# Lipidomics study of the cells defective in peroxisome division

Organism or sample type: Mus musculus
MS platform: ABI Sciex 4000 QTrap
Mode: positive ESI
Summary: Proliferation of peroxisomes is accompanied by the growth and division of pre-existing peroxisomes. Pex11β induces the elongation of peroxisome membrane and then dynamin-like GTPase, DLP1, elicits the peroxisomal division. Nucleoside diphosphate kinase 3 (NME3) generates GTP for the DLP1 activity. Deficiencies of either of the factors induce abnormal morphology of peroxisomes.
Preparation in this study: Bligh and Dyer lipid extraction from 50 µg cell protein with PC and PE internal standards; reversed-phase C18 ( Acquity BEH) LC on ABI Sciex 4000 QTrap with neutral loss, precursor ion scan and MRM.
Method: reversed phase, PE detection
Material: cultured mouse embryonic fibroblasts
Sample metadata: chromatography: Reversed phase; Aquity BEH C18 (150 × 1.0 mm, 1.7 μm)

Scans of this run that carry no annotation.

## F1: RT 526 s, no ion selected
(552.10,100.0) (611.50,100.0) (956.00,100.0)

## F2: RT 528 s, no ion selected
(525.80,100.0)

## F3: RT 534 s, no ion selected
(439.60,100.0) (453.60,100.0) (455.40,100.0) (515.10,100.0) (743.30,100.0)

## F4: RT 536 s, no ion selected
(469.90,100.0) (1045.80,100.0)

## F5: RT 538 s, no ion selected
(559.60,100.0)

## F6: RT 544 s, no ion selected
(408.40,100.0) (426.60,100.0) (453.80,100.0) (454.00,100.0) (454.40,100.0) (494.60,100.0)

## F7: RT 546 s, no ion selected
(510.80,100.0)

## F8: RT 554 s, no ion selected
(486.20,100.0) (505.80,50.0) (1001.30,50.0)

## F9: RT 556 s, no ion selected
(1029.80,100.0)

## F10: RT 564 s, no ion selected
(454.00,100.0) (494.60,100.0) (518.10,100.0) (537.10,100.0) (1000.50,100.0)

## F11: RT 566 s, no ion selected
(1049.10,100.0)

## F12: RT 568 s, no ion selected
(1027.20,100.0)
